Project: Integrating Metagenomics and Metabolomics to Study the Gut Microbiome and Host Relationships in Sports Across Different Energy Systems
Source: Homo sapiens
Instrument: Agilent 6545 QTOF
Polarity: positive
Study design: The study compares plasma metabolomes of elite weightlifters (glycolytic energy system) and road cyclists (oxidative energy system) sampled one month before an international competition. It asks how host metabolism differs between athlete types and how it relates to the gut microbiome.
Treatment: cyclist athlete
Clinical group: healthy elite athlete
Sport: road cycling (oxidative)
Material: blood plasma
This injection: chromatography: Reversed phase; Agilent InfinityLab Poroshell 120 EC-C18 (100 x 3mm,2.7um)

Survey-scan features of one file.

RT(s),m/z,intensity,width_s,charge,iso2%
980,898.461,2.2e3,54,-,-
980,571.416,2.0e3,6,-,-
980,552.197,1.9e3,5,-,-
980,774.539,1.7e3,10,-,-
980,505.425,1.7e3,10,-,-
980,826.621,1.6e3,9,-,-
980,129.019,1.3e3,7,-,-
981,756.587,4.4e3,19,-,-
981,763.645,2.3e3,8,-,-
982,797.590,8.5e3,24,-,-
982,480.391,6.9e3,4,1,-
982,865.524,1.9e3,69,-,-
982,536.166,1.7e3,9,-,-
982,876.668,1.3e3,8,-,-
983,557.456,4.3e3,9,1,-
983,1096.795,3.9e3,5,-,-
983,742.617,3.3e3,21,-,-
983,753.570,2.7e3,15,-,-
983,773.525,2.1e3,8,-,-
983,628.465,1.8e3,11,-,-
983,628.506,1.5e3,5,-,-
983,716.524,1.2e3,12,-,-
984,372.294,2.6e3,8,-,-
985,748.616,2.7e3,36,-,-
985,757.590,2.5e3,12,-,-
985,734.619,2.5e3,18,-,-
985,549.403,1.9e3,5,-,-
985,848.602,1.8e3,7,-,-
985,850.603,1.7e3,12,-,-
985,802.585,1.4e3,10,-,-
986,1052.769,4.6e3,5,1,-
986,850.252,4.4e3,10,1,63
986,526.888,2.9e3,5,2,-
986,855.581,2.4e3,41,-,-
986,135.117,1.9e3,6,-,-
986,914.677,1.8e3,9,-,-
987,436.364,6.7e3,4,-,-
987,391.343,2.1e3,26,-,-
987,755.573,1.9e3,12,-,-
987,429.090,1.3e3,13,-,-
988,920.466,2.6e3,101,-,-
988,756.632,2.1e3,22,-,-
988,825.650,1.7e3,14,-,-
988,816.699,1.7e3,38,-,-
988,849.652,1.6e3,19,-,-
988,775.638,1.6e3,25,-,-
988,821.665,1.5e3,9,-,-
988,927.669,1.2e3,9,-,-
989,821.624,5.7e3,107,-,-
989,728.578,4.5e3,60,-,-
989,1008.742,3.8e3,6,1,-
989,504.874,3.5e3,4,-,-
989,801.681,1.9e3,63,-,-
990,495.405,5.5e3,6,-,-
990,319.300,5.4e3,4,-,-
990,523.437,3.7e3,9,1,-
990,731.661,2.5e3,8,-,-
990,817.637,1.9e3,29,-,-
990,822.754,1.5e3,7,-,-
990,876.573,1.5e3,38,-,-
991,267.269,6.5e3,4,-,-
991,441.298,4.8e3,7,-,-
991,97.101,3.7e3,9,-,-
991,517.387,3.7e3,6,-,-
991,814.573,3.6e3,33,-,-
991,753.566,3.1e3,45,-,-
991,835.662,2.7e3,53,-,-
991,298.381,2.3e3,25,-,-
991,753.589,2.3e3,20,-,-
991,669.495,2.2e3,13,-,-
991,599.467,2.0e3,4,-,-
992,577.483,8.2e3,9,-,-
992,752.522,5.5e3,37,1,-
992,491.376,4.6e3,6,2,-
992,617.473,4.0e3,6,-,-
992,964.716,3.7e3,6,-,-
992,420.320,3.5e3,26,-,-
992,800.670,2.7e3,146,-,-
992,123.117,2.4e3,8,-,-
992,870.650,2.2e3,28,-,-
992,600.470,2.0e3,16,-,-
992,457.350,1.9e3,6,-,-
992,441.321,1.9e3,21,-,-
992,340.394,1.8e3,18,-,-
992,85.101,1.7e3,22,-,-
992,825.613,1.5e3,9,-,-
992,765.567,1.5e3,11,-,-
992,631.483,1.4e3,22,-,-
993,452.395,3.4e3,10,-,-
993,482.861,2.9e3,4,2,-
993,435.368,2.4e3,8,-,-
993,293.174,1.7e3,7,-,-
993,543.400,1.5e3,8,-,-
993,522.424,1.3e3,6,-,-
993,556.443,1.3e3,6,-,-
994,750.545,7.7e3,109,1,-
994,256.264,5.1e3,7,-,-
994,547.521,4.1e3,11,-,-
994,548.523,2.4e3,5,-,-
994,774.655,2.3e3,18,-,-
994,682.511,2.1e3,14,-,-
994,837.672,1.7e3,14,-,-
994,845.530,1.6e3,17,-,-
995,563.429,5.8e3,5,-,-
995,920.689,5.1e3,5,1,-
995,719.536,1.8e3,13,-,-
995,547.435,1.7e3,8,-,-
995,897.979,1.4e3,9,-,-
996,532.412,6.7e3,12,1,-
996,505.425,3.0e3,5,-,-
997,876.664,7.8e3,6,1,-
997,684.203,7.7e3,42,-,-
997,798.632,5.0e3,40,-,-
997,304.227,4.2e3,4,-,-
997,210.186,3.9e3,6,-,-
997,360.290,3.4e3,5,-,-
997,692.620,3.2e3,10,-,-
997,283.263,1.9e3,11,-,-
997,587.456,1.8e3,43,-,-
998,553.391,3.4e3,15,-,-
998,356.071,2.2e3,8,-,-
998,850.610,2.0e3,51,-,-
998,601.439,1.9e3,31,-,-
998,850.664,1.6e3,30,-,-
998,716.520,1.5e3,11,-,-
998,792.704,1.5e3,11,-,-
998,576.501,1.5e3,15,-,-
998,862.512,1.4e3,15,-,-
998,557.916,1.4e3,8,-,-
998,842.495,1.2e3,7,-,-
999,149.035,2.3e3,5,-,-
999,930.490,1.5e3,7,-,-
999,349.296,1.5e3,14,-,-
999,533.456,1.4e3,9,-,-
999,929.480,1.3e3,8,-,-
999,393.321,1.2e3,8,-,-
999,194.119,1.2e3,6,-,-
1000,425.306,7.0e3,4,-,-
1000,799.604,4.2e3,157,-,-
1000,848.649,2.3e3,154,-,-
1000,636.595,1.9e3,10,-,-
1000,139.112,1.6e3,7,-,-
1001,338.379,5.0e3,9,-,-
1001,184.088,3.2e3,16,-,-
1001,150.027,3.2e3,26,-,-
1001,256.300,1.8e3,35,-,-
1001,796.734,1.7e3,8,-,-
1001,795.068,1.7e3,36,-,-
1001,865.530,1.4e3,11,-,-
1002,223.064,6.3e3,8,-,-
1002,355.070,6.1e3,10,-,-
1002,425.364,4.6e3,23,1,-
1002,281.052,4.2e3,4,-,-
1002,826.626,3.7e3,25,1,-
1002,155.070,3.3e3,20,-,-
1002,841.488,3.2e3,73,-,-
1002,734.610,2.3e3,11,-,-
1002,809.737,1.7e3,12,-,-
1002,883.974,1.5e3,13,-,-
1002,801.620,1.5e3,18,-,-
1002,81.070,1.5e3,8,-,-
1002,750.604,1.4e3,6,-,-
1002,127.149,1.3e3,7,-,-
1002,527.338,1.3e3,5,-,-
1002,776.622,1.3e3,8,-,-
1003,659.463,3.2e3,4,-,-
1003,565.568,2.6e3,50,-,-
1003,748.613,2.2e3,14,-,-
1003,429.089,2.1e3,27,-,-
1003,825.653,2.1e3,14,1,-
1003,753.523,1.9e3,5,-,-
1004,496.422,4.6e3,11,-,-
1004,719.537,1.9e3,15,-,-
1004,900.803,1.7e3,12,-,-
1004,704.519,1.6e3,7,-,-
1004,749.538,1.5e3,8,-,-
1004,310.312,1.5e3,13,-,-
1004,842.601,1.4e3,17,-,-
1005,800.616,2.4e3,8,-,-
1005,85.101,2.1e3,7,-,-
1005,753.596,2.0e3,9,-,-
1005,127.075,1.6e3,9,-,-
1006,122.054,2.1e3,46,-,-
1006,501.377,1.8e3,8,-,-
1006,795.684,1.7e3,17,-,-
1006,740.560,1.6e3,26,-,-
1006,281.212,1.5e3,10,-,-
1006,419.353,1.3e3,5,-,-
1007,654.605,6.7e3,6,1,-
1007,685.204,5.4e3,42,-,-
1007,924.271,2.9e3,15,1,81
1007,497.424,2.0e3,13,-,-
1007,80.939,1.6e3,9,-,-
1008,686.203,4.4e3,38,-,-
1008,840.637,2.0e3,78,-,-
1008,767.705,1.7e3,6,-,-
1008,840.588,1.7e3,17,-,-
1008,59.049,1.5e3,6,-,-
1008,859.536,1.5e3,11,-,-
1008,284.295,1.5e3,7,-,-
1008,824.769,1.4e3,7,-,-
1009,585.431,2.2e3,5,-,-
1009,149.035,2.2e3,6,-,-
1009,740.523,2.0e3,30,-,-
1009,543.430,1.9e3,22,-,-
1009,800.546,1.9e3,8,-,-
1009,999.290,1.8e3,15,-,-
1009,129.018,1.8e3,11,-,-
1009,809.742,1.7e3,8,-,-
1009,750.611,1.6e3,7,-,-
1010,521.425,6.3e3,3,-,-
1010,338.378,3.9e3,10,-,-
1010,327.254,3.7e3,6,-,-
1010,488.396,3.6e3,6,-,-
1010,543.401,2.1e3,10,-,-
1010,489.396,2.0e3,4,-,-
1010,505.427,1.5e3,8,-,-
1010,754.590,1.4e3,9,-,-
1010,892.514,1.3e3,10,-,-
1011,858.651,3.1e3,5,-,-
1011,593.426,3.1e3,4,-,-
1011,577.516,2.3e3,16,-,-
1011,503.410,2.3e3,45,-,-
1011,541.452,2.2e3,10,-,-
1011,913.328,1.7e3,19,-,-
1011,185.118,1.4e3,7,-,-
1012,545.404,2.0e3,6,-,-
1012,62.929,1.5e3,11,-,-
1012,930.492,1.2e3,8,-,-
1013,281.248,4.9e3,7,-,-
1013,840.486,4.8e3,62,-,-
1013,547.403,3.7e3,53,-,-
1013,571.424,1.7e3,12,-,-
1014,540.448,6.4e3,10,-,-
1014,851.252,4.0e3,10,1,45
1014,927.668,1.9e3,23,-,-
1014,888.486,1.8e3,15,-,-
1014,912.656,1.7e3,13,-,-
1014,620.494,1.5e3,5,-,-
1015,709.517,6.3e3,21,-,-
1015,850.252,4.3e3,11,-,-
1015,591.460,4.0e3,16,-,-
1015,738.572,3.3e3,26,-,-
1015,590.455,2.0e3,11,-,-
1015,868.965,1.7e3,18,-,-
1015,857.588,1.7e3,10,-,-
1015,998.291,1.7e3,16,-,-
1015,978.760,1.5e3,5,-,-
1015,778.596,1.4e3,8,-,-
1016,586.452,4.4e3,99,-,-
1016,701.411,4.0e3,28,1,-
1016,671.468,3.9e3,10,1,-
1016,924.482,2.7e3,39,-,-
1016,687.202,2.3e3,42,-,-
1016,802.576,2.1e3,9,-,-
1016,1046.794,1.9e3,16,1,-
1016,749.538,1.7e3,9,-,-
1017,896.452,5.0e3,99,-,-
1017,764.595,4.5e3,35,-,-
1017,402.358,3.2e3,58,-,-
1017,851.500,2.1e3,24,-,-
1017,920.470,2.0e3,9,-,-
1017,741.528,1.6e3,9,-,-
1017,1055.296,1.4e3,8,-,-
1018,726.571,8.5e3,6,-,-
1018,299.351,5.8e3,95,-,-
1018,584.474,5.7e3,10,-,-
1018,507.428,2.7e3,5,-,-
1018,149.059,2.6e3,41,-,-
1018,434.362,2.6e3,5,-,-
1018,753.584,2.5e3,6,-,-
1018,769.718,2.2e3,24,-,-
1018,710.519,2.1e3,18,-,-
1018,818.512,2.0e3,14,-,-
1018,721.588,1.8e3,9,-,-
1019,547.436,6.7e3,5,-,-
1019,463.401,5.6e3,5,-,-
1019,585.476,3.5e3,6,-,-
1019,776.573,2.8e3,89,-,-
1019,694.498,2.3e3,20,-,-
1019,838.673,2.0e3,9,-,-
1019,587.449,1.9e3,11,-,-
1019,774.658,1.9e3,11,-,-
1019,721.506,1.9e3,12,-,-
1019,739.576,1.8e3,11,-,-
1019,922.471,1.8e3,44,-,-
1019,256.300,1.6e3,5,-,-
1019,842.608,1.6e3,9,-,-
1020,593.479,8.6e3,6,-,-
1020,436.401,6.5e3,6,-,-
1020,686.440,6.2e3,27,-,-
1020,456.347,4.8e3,4,-,-
1020,569.422,3.9e3,8,-,-
1020,1014.766,3.1e3,67,-,-
1020,403.359,3.0e3,6,-,-
1020,177.112,2.6e3,10,-,-
1020,693.456,2.4e3,5,-,-
1020,792.669,2.4e3,7,-,-
1020,830.615,2.2e3,11,-,-
1020,776.614,2.2e3,27,-,-
1020,435.359,2.1e3,7,-,-
1020,754.578,1.8e3,7,-,-
1020,1000.288,1.7e3,17,-,-
1020,601.480,1.7e3,10,-,-
1020,756.667,1.7e3,15,-,-
1020,974.482,1.6e3,19,-,-
1021,688.501,4.2e3,6,-,-
1021,458.349,2.5e3,89,-,-
1021,195.123,2.1e3,11,-,-
1021,802.587,1.6e3,11,-,-
1022,98.984,7.7e3,11,-,-
1022,177.055,7.5e3,14,-,-
1022,628.500,4.2e3,10,-,-
1022,271.320,3.3e3,103,-,-
1022,541.367,3.0e3,14,-,-
1022,976.495,2.9e3,18,-,-
1022,898.610,1.8e3,44,-,-
1022,777.578,1.8e3,13,-,-
1023,431.353,7.6e3,8,1,-
1023,862.628,7.1e3,8,1,-
1023,607.392,6.3e3,26,1,-
1023,549.410,6.3e3,7,1,-
1023,107.049,3.5e3,22,-,-
1023,898.317,3.2e3,64,-,-
1023,696.616,3.1e3,7,-,-
1023,416.388,2.6e3,5,-,-
1023,875.789,1.9e3,6,-,-
1024,564.397,8.5e3,4,-,-
1024,633.453,4.6e3,13,-,-
1024,672.526,3.6e3,12,-,-
1024,694.546,3.3e3,11,1,-
1024,884.609,3.3e3,6,-,-
1024,391.357,3.0e3,19,-,-
1024,902.463,2.2e3,14,-,-
1024,525.394,2.1e3,10,-,-
1025,435.349,3.9e3,4,-,-
1025,560.477,3.0e3,33,-,-
1025,405.374,2.6e3,6,-,-
1025,298.380,2.2e3,22,-,-
1026,577.126,3.7e3,22,-,-
1026,163.112,3.6e3,19,-,-
1026,225.102,2.5e3,4,-,-
1027,241.097,8.3e3,4,-,-
1027,1070.719,7.7e3,5,1,-
1027,295.108,7.1e3,5,-,-
1027,1068.703,5.4e3,4,-,-
1027,605.236,4.9e3,5,-,-
1027,606.244,3.6e3,5,-,-
1027,357.068,2.5e3,14,-,-
1028,356.071,4.3e3,22,-,-
1028,898.652,2.8e3,81,-,-
1028,716.557,2.8e3,39,-,-
1028,642.153,2.1e3,4,-,-
1029,489.415,4.2e3,5,-,-
1029,723.510,3.6e3,109,-,-
1029,89.060,3.3e3,30,-,-
1029,383.331,3.0e3,13,-,-
1029,184.088,2.9e3,6,-,-
1029,385.347,2.0e3,8,-,-
1030,279.232,8.3e3,30,-,-
1030,462.417,6.5e3,5,-,-
1030,445.390,6.4e3,6,-,-
1030,798.633,5.6e3,18,1,-
1030,401.364,4.4e3,4,-,-
1030,752.522,4.2e3,16,-,-
1030,695.510,3.8e3,7,1,-
1030,840.590,3.1e3,11,-,-
1030,505.426,3.0e3,14,-,-
1030,454.375,2.8e3,155,-,-
1030,372.102,2.7e3,14,-,-
1030,441.299,2.6e3,6,-,-
1030,467.373,2.3e3,7,-,-
1030,868.966,2.0e3,6,-,-
1030,579.123,2.0e3,9,-,-
1030,859.606,1.9e3,6,-,-
1030,912.658,1.6e3,9,3,-
1031,789.563,8.0e3,6,-,-
1031,790.619,7.4e3,106,1,-
1031,564.398,6.6e3,9,-,-
1031,419.317,6.5e3,10,-,-
1031,557.457,6.5e3,6,-,-
1031,553.484,5.3e3,7,-,-
1031,597.450,4.7e3,11,-,-
1031,523.439,3.6e3,20,-,-
1031,826.542,3.6e3,11,-,-
1031,778.572,3.4e3,30,-,-
1031,874.786,3.2e3,36,-,-
1031,102.092,2.8e3,40,-,-
1031,535.473,2.7e3,4,-,-
1031,828.607,2.7e3,20,-,-
1031,850.561,2.5e3,30,-,-
1031,856.716,2.2e3,142,-,-
1031,846.637,2.0e3,10,-,-
1031,719.537,2.0e3,26,-,-
1031,849.557,1.9e3,14,-,-
1031,857.584,1.9e3,23,-,-
1031,122.054,1.7e3,8,-,-
1031,844.620,1.7e3,13,-,-
1032,814.575,3.3e3,6,-,-
1032,850.664,2.1e3,8,-,-
